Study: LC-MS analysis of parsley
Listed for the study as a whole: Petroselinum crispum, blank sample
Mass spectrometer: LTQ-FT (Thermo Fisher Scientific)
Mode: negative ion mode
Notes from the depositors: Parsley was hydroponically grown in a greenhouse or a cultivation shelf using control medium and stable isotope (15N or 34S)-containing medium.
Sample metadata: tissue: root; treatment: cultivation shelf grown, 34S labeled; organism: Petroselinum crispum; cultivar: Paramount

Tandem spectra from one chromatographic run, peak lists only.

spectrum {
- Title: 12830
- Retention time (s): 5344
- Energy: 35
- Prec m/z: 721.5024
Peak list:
255.207|100
465.478|42
391.436|32
483.577|16
685.715|14
676.807|13
371.066|12
464.537|12
689.138|10
703.241|10
675.305|8
426.016|8
678.249|8
379.112|8
603.464|8
677.572|7
593.307|7
636.032|6
631.213|6
625.417|5
344.685|5
692.867|5
}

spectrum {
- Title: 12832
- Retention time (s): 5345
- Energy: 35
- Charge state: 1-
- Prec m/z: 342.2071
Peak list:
298.294|100
299.325|46
324.256|15
325.296|15
}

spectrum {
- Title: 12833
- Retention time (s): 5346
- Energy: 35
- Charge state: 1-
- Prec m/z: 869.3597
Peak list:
775.237|100
851.095|56
850.398|51
831.313|39
824.649|37
823.537|30
494.526|24
822.480|24
851.881|23
745.408|21
749.520|21
537.560|21
492.311|20
706.675|20
780.274|20
842.891|19
598.331|18
795.639|16
476.459|12
835.680|12
688.333|10
846.878|9
}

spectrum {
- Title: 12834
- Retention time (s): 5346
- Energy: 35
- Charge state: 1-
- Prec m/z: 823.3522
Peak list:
269.153|100
691.452|49
563.378|34
443.286|15
545.256|13
805.461|13
690.838|10
311.082|8
787.637|5
585.299|5
804.777|5
779.274|4
567.335|4
486.196|4
786.814|4
}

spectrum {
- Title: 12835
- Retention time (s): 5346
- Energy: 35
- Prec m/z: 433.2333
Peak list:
387.339|100
401.195|85
415.402|78
359.360|44
369.345|41
389.413|41
341.272|39
317.291|32
329.312|30
315.140|23
401.984|23
231.105|19
239.161|15
233.025|15
219.011|14
371.231|14
171.053|14
419.298|13
383.354|12
321.374|12
361.072|12
391.456|11
}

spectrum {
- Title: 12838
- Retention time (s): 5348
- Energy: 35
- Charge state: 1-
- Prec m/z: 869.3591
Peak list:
850.397|100
823.325|19
245.071|16
772.276|14
809.784|14
695.445|12
538.512|12
754.179|11
827.499|11
375.364|11
825.293|11
796.312|10
563.417|10
812.433|10
421.335|10
498.990|9
619.537|9
659.586|8
560.440|8
583.448|7
267.174|7
524.206|7
}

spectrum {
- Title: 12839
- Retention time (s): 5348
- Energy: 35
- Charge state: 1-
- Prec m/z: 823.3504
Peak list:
269.036|100
563.337|37
691.538|27
545.355|11
673.452|8
585.281|6
804.530|5
}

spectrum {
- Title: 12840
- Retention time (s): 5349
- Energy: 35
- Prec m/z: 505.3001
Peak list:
267.037|100
487.303|89
459.359|60
469.722|52
461.341|25
249.136|23
416.776|20
445.368|17
369.305|16
162.899|14
322.926|12
395.703|11
495.940|11
339.000|10
490.087|9
222.967|7
280.292|6
468.254|6
237.150|6
314.319|6
433.318|6
444.319|5
}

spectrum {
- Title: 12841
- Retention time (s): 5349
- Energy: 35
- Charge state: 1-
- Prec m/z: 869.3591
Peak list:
852.385|100
836.492|92
851.405|83
711.633|55
726.578|50
779.908|40
724.599|39
463.797|35
842.296|33
833.716|27
653.407|25
446.425|24
614.738|21
628.154|20
363.010|17
831.763|14
804.801|14
751.517|13
561.659|13
316.039|13
598.320|11
310.260|10
}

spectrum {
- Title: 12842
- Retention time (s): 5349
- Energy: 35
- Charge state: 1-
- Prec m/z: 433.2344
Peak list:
415.186|100
387.160|76
401.256|37
370.283|30
153.040|27
398.399|24
359.171|22
361.998|21
411.426|21
341.324|19
418.131|19
285.694|18
373.140|16
417.378|16
402.203|16
405.263|15
389.201|14
427.271|13
373.823|13
369.205|13
390.138|11
205.111|10
}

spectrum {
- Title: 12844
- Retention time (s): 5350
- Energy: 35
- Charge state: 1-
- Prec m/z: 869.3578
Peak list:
851.810|100
822.449|53
850.625|44
424.368|31
598.534|31
823.660|26
813.882|26
538.406|23
833.640|20
492.238|18
573.292|18
789.386|18
495.328|17
852.790|17
540.524|16
288.917|14
548.509|13
374.219|13
411.267|12
795.069|11
723.802|11
748.466|9
}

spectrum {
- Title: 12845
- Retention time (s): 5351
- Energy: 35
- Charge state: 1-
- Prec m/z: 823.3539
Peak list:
269.173|100
691.469|41
563.331|32
545.258|14
567.334|9
443.057|7
673.485|7
397.298|7
804.209|5
585.391|5
311.099|5
}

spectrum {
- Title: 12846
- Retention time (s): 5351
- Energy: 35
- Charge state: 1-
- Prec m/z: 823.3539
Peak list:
269.060|100
691.437|28
563.275|26
545.181|21
585.361|15
692.546|14
270.163|10
567.291|10
443.160|7
586.462|6
674.654|6
564.302|6
546.470|5
568.520|5
}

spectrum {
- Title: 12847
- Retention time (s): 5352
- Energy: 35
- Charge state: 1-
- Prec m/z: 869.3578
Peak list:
852.627|100
851.046|84
838.520|73
833.513|60
800.968|52
837.466|45
863.102|42
825.663|42
599.607|41
634.531|39
630.411|34
730.477|31
601.416|26
780.242|25
598.475|23
756.189|23
347.336|22
826.533|22
853.592|20
790.789|20
545.037|18
289.984|16
}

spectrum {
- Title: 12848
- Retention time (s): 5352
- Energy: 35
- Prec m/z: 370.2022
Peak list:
180.060|100
352.282|63
326.301|49
231.204|15
324.200|15
353.207|14
355.097|13
328.238|9
189.131|9
298.280|8
206.004|8
334.224|7
309.139|6
280.049|6
206.967|6
267.059|5
339.039|5
341.169|5
247.301|5
190.120|4
}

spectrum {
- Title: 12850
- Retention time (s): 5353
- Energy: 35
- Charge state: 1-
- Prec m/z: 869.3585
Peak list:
851.655|100
852.432|66
823.480|58
853.435|35
715.288|34
789.504|34
430.493|30
783.573|30
837.612|27
255.097|22
589.369|13
809.891|11
833.553|11
443.850|10
707.528|10
629.937|9
493.223|8
482.954|8
813.140|7
728.446|5
471.911|4
}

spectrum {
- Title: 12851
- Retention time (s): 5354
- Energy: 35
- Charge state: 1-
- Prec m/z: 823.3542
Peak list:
269.084|100
691.422|31
563.264|26
567.400|17
585.325|16
692.408|15
270.061|12
545.271|10
397.261|10
443.224|9
564.224|7
586.308|7
805.507|5
806.350|4
}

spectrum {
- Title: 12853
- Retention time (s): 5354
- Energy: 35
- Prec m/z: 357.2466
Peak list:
339.305|100
341.349|13
323.356|12
313.325|11
297.339|11
257.239|6
271.162|5
285.148|4
299.343|4
273.097|4
}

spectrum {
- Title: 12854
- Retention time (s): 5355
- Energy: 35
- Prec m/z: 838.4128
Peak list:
791.530|100
792.721|90
776.442|66
794.345|48
595.538|46
800.233|44
506.166|25
695.149|22
491.721|22
678.482|22
810.590|20
820.603|19
567.652|18
392.153|17
480.102|16
758.537|16
716.040|16
698.365|15
293.110|14
730.655|12
697.546|11
742.249|11
}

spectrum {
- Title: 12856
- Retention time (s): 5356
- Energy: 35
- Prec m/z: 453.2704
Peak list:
407.363|100
175.037|9
435.058|6
}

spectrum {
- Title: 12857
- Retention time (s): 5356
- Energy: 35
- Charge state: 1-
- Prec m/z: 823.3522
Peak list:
269.015|100
691.426|36
563.219|30
585.377|20
692.416|14
567.380|12
545.262|9
443.229|8
564.212|8
269.933|8
805.446|6
806.295|6
267.937|4
}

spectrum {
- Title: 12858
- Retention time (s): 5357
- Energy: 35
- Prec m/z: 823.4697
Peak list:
269.093|100
691.485|50
563.346|49
545.212|16
585.366|15
397.199|11
567.498|7
270.235|6
546.130|5
311.132|5
}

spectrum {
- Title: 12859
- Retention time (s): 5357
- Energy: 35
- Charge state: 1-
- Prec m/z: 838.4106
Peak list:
791.642|100
793.311|80
811.363|30
750.347|28
819.834|23
820.552|19
308.190|15
476.558|12
675.620|12
746.892|10
513.562|9
756.491|9
547.591|9
641.951|9
623.799|8
821.548|7
418.430|7
557.191|6
775.348|6
483.574|5
583.521|5
611.920|4
}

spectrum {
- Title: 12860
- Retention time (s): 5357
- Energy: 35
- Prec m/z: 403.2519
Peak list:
357.035|100
359.253|96
339.141|93
388.217|25
384.909|25
247.192|18
311.174|18
335.003|17
201.241|17
285.085|16
241.057|11
259.287|9
386.896|9
375.193|8
191.164|8
229.030|7
369.421|7
360.266|7
336.377|6
327.193|6
355.269|6
266.963|5
}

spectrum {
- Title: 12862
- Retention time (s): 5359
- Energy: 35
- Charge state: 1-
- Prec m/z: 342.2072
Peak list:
298.274|100
324.253|21
}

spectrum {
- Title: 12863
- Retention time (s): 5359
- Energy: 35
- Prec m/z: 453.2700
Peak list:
407.352|100
174.923|14
435.080|6
417.177|5
355.296|4
399.194|4
}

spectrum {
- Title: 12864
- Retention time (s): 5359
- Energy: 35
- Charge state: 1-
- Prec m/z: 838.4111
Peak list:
770.698|100
820.029|83
685.573|58
791.795|57
448.887|57
802.732|56
794.412|42
821.160|37
792.930|36
757.976|35
265.866|21
750.861|20
537.594|20
455.655|19
583.010|19
755.092|18
638.550|18
467.959|18
626.480|18
649.490|17
764.710|17
673.641|16
}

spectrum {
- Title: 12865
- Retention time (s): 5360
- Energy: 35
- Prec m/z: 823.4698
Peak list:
269.037|100
691.367|56
563.192|45
585.377|16
545.242|12
567.384|11
804.742|9
805.638|8
397.331|7
311.062|6
443.171|6
692.415|4
661.560|4
}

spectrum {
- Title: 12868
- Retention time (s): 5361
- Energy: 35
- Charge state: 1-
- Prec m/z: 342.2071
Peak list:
298.305|100
324.290|17
323.652|6
}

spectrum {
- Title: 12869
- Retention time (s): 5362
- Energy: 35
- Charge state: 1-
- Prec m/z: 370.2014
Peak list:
180.015|100
352.254|24
326.145|22
324.214|15
207.157|14
353.369|11
355.385|7
203.971|6
310.066|5
}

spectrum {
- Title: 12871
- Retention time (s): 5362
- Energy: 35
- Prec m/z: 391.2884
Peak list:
345.281|100
373.390|33
327.406|26
319.389|8
299.301|5
237.221|4
}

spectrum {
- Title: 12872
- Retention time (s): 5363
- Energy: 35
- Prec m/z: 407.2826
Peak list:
389.352|100
343.395|9
}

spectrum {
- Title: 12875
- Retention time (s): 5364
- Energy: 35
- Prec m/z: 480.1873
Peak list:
255.251|100
279.155|42
417.201|39
434.098|30
398.918|26
462.534|24
175.065|21
433.436|17
436.390|16
294.341|13
447.333|13
444.239|13
340.740|10
463.461|9
451.379|9
343.350|8
281.332|7
373.277|6
339.152|6
363.343|6
416.037|6
418.339|5
}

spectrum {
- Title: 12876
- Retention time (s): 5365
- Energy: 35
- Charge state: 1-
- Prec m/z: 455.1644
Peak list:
409.343|100
175.079|92
408.439|82
417.140|45
399.214|45
355.334|27
357.276|14
299.251|14
339.179|10
401.065|10
407.440|10
325.101|9
301.323|8
436.471|8
313.233|8
418.948|7
176.112|6
273.162|5
163.109|4
411.173|4
437.280|4
410.471|4
}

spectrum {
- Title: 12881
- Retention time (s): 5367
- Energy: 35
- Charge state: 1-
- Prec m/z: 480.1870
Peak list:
417.289|100
255.293|80
461.395|77
433.375|72
399.073|46
462.364|42
415.751|25
434.235|23
408.103|20
313.339|19
175.034|17
463.129|16
267.024|14
335.044|13
293.324|13
355.265|13
465.111|11
183.093|11
299.242|9
329.154|9
381.447|9
213.949|9
}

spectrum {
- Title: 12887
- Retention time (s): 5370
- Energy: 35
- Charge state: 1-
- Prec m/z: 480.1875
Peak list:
417.205|100
399.118|60
461.735|39
175.038|26
281.021|22
463.454|18
436.363|15
434.482|15
432.874|14
322.295|14
392.418|14
393.801|12
317.240|12
362.033|12
355.353|12
282.089|11
373.174|10
433.718|10
325.246|9
412.322|8
313.358|6
465.352|6
}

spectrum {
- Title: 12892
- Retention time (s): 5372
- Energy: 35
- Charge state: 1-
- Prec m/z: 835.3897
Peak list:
659.459|100
789.043|81
615.612|43
701.110|38
545.249|34
816.639|28
790.935|26
416.996|22
757.451|19
425.463|19
784.609|19
797.399|18
802.702|17
759.420|15
586.765|14
504.288|14
793.953|13
420.286|13
459.236|12
399.309|11
750.490|9
607.355|8
}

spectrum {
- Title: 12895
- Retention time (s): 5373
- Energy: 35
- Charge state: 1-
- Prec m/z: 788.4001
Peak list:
747.829|100
458.173|87
770.432|72
370.233|59
773.510|57
339.045|51
742.866|45
456.378|43
373.253|42
457.235|41
299.351|39
355.432|39
417.139|37
744.681|37
455.300|32
714.620|30
399.368|25
444.439|21
576.458|18
750.699|17
386.158|16
662.154|16
}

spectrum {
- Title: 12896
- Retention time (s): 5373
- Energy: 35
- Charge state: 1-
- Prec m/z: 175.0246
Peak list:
114.972|100
70.938|7
112.971|7
}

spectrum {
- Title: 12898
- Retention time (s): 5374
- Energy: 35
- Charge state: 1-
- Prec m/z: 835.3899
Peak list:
790.110|100
817.297|80
343.175|43
693.593|33
581.748|28
625.453|26
794.764|25
399.287|25
533.383|22
792.819|21
818.285|21
357.351|21
530.682|21
636.794|19
577.043|18
764.644|18
699.438|18
665.629|17
779.579|15
339.043|15
431.372|14
786.620|14
}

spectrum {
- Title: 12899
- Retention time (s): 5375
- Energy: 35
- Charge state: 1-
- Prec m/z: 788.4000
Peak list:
417.135|100
339.164|60
764.962|60
370.162|57
399.290|46
742.250|30
458.101|26
773.731|23
457.266|22
685.996|22
530.836|21
730.403|18
750.572|17
355.369|16
299.182|15
371.264|14
295.127|14
301.281|14
728.132|13
441.315|12
325.363|11
626.682|11
}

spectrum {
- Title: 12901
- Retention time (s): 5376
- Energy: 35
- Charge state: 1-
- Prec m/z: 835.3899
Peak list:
790.628|100
818.496|82
789.338|73
817.331|62
660.403|56
591.520|45
774.803|40
417.250|34
714.596|28
800.678|27
659.295|26
624.233|24
360.220|19
678.357|17
717.511|17
674.609|15
657.375|14
509.091|12
357.134|12
758.791|12
741.539|12
538.167|12
}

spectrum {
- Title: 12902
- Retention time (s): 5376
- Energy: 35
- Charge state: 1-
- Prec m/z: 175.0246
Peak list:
114.976|100
70.889|9
112.930|6
85.035|5
}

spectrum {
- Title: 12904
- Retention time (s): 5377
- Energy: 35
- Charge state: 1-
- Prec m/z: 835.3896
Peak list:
283.134|100
399.230|86
790.430|81
659.184|63
339.089|58
417.121|58
791.577|57
762.920|52
817.430|52
454.391|36
425.453|35
807.929|35
503.896|32
355.412|29
728.509|28
661.497|27
812.284|26
691.467|23
816.700|22
659.788|22
766.258|21
820.003|21
}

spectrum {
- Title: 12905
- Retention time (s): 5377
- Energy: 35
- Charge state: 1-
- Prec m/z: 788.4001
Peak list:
370.303|100
399.096|84
456.298|82
417.146|42
339.231|40
457.188|38
325.380|30
313.357|28
745.264|25
297.322|25
458.315|22
298.791|22
742.028|21
301.272|19
354.998|17
356.929|14
256.174|12
352.238|12
311.316|12
714.796|12
307.301|10
719.275|10
}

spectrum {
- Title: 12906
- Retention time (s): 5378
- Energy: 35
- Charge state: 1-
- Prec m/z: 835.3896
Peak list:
790.537|100
362.143|57
399.223|51
417.128|42
776.410|38
818.347|37
475.331|37
594.399|34
299.155|29
659.452|27
690.486|24
339.209|22
311.250|21
357.411|21
789.393|19
794.887|18
327.384|16
423.336|15
525.392|15
576.138|15
323.125|14
791.471|14
}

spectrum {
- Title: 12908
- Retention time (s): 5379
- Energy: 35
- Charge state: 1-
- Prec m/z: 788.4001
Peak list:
299.333|100
370.438|82
399.191|73
457.537|61
417.227|59
373.309|57
745.589|52
743.449|51
456.346|49
338.813|46
458.358|42
371.110|39
418.470|38
742.608|36
337.141|33
752.163|33
753.834|30
372.401|29
613.541|27
685.310|26
356.186|25
459.303|23
}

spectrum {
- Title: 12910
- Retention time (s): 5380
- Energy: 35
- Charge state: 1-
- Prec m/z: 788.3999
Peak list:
417.027|100
418.164|94
771.648|91
370.105|82
457.794|73
299.324|65
399.225|64
458.722|51
354.922|43
775.470|34
370.749|33
750.675|30
481.404|29
442.933|29
255.062|26
459.466|26
600.504|25
313.263|25
501.157|24
681.276|23
297.077|23
445.377|22
}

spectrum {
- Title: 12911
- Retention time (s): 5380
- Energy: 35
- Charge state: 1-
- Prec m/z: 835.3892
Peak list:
790.284|100
817.216|77
818.410|63
792.703|49
799.895|46
399.389|45
283.300|41
343.371|26
819.464|26
690.615|25
694.854|22
805.280|21
768.600|20
751.065|20
803.598|19
581.118|18
682.102|18
330.009|18
717.485|17
637.653|17
742.585|17
244.053|17
}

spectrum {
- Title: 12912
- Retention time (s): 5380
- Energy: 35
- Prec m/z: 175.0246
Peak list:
114.882|100
71.004|8
112.991|7
}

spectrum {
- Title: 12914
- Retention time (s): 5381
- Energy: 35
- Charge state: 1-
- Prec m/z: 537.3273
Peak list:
491.260|100
493.373|8
519.321|7
520.420|4
}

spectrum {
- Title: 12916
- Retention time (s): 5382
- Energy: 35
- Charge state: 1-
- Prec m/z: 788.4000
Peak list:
370.195|100
417.115|96
399.290|90
299.184|75
339.295|32
418.179|29
771.064|29
742.736|27
458.257|27
340.275|26
457.414|24
325.145|22
371.279|20
295.251|18
326.338|18
313.264|17
297.015|14
223.148|13
682.813|11
670.256|11
632.487|11
762.854|10
}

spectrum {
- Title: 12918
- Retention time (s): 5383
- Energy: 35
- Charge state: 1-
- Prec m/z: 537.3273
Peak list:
491.169|100
255.311|41
519.339|4
}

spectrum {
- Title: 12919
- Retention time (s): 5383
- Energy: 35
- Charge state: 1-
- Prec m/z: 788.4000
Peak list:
746.224|100
370.239|94
371.293|89
754.607|65
772.649|65
735.744|58
661.313|47
608.120|43
418.390|40
744.989|37
339.301|34
532.547|33
771.758|30
775.537|29
328.345|28
444.238|26
605.189|26
522.418|25
381.371|23
407.264|21
243.185|21
507.283|21
}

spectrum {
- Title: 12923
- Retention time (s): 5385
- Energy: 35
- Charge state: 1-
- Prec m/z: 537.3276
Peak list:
491.117|100
255.281|32
519.602|4
253.069|4
}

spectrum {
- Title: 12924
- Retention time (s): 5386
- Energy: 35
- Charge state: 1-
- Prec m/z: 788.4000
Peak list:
400.431|100
728.357|94
771.891|93
299.350|88
629.370|82
746.391|74
401.138|71
326.247|70
646.409|55
270.320|48
311.359|47
519.353|46
302.337|45
645.517|43
418.081|42
751.969|39
743.837|38
419.105|37
744.698|35
489.526|34
370.128|33
772.809|30
}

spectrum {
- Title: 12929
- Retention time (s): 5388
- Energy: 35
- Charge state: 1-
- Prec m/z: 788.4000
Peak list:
745.438|100
648.415|82
623.679|75
744.508|72
726.629|70
682.322|66
299.148|66
400.319|65
771.607|59
418.391|56
459.379|56
646.177|54
670.598|53
774.359|49
625.675|48
743.592|44
340.157|42
772.618|40
370.205|39
448.371|35
733.395|34
517.101|33
}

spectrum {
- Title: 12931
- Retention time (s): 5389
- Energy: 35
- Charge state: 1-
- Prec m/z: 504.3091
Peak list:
307.308|100
}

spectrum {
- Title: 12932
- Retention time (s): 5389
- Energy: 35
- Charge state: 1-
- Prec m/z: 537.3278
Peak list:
492.355|100
520.111|18
494.587|13
255.315|12
253.253|10
500.332|8
254.183|7
430.371|7
474.214|6
509.939|6
283.971|4
497.946|4
}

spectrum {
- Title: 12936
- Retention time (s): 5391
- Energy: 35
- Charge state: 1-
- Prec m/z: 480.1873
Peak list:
461.387|100
417.078|96
255.292|95
462.407|50
433.352|47
399.306|40
338.828|23
471.278|20
175.006|19
285.817|18
273.013|18
418.695|16
435.393|16
434.491|16
269.148|14
350.287|14
452.359|13
281.325|12
328.354|11
224.138|11
309.019|11
271.275|11
}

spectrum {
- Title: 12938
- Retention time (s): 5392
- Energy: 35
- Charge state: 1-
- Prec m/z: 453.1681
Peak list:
175.047|100
408.343|70
417.174|67
399.133|62
409.387|54
355.252|36
339.146|24
299.223|19
418.329|19
357.272|15
313.320|13
325.294|9
401.060|7
162.970|7
400.153|7
437.319|6
436.142|5
340.284|5
269.284|5
176.114|5
419.326|5
}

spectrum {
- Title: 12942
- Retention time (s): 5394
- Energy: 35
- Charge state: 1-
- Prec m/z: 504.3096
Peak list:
307.304|100
}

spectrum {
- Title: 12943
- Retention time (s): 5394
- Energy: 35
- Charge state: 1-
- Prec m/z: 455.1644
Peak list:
175.064|100
408.356|81
409.356|68
399.132|60
417.373|42
355.290|32
339.125|23
299.225|22
313.259|18
357.222|16
325.358|11
400.101|9
209.043|8
416.768|7
301.245|7
419.260|7
163.161|6
418.241|6
176.006|6
401.220|6
356.318|6
177.107|6
}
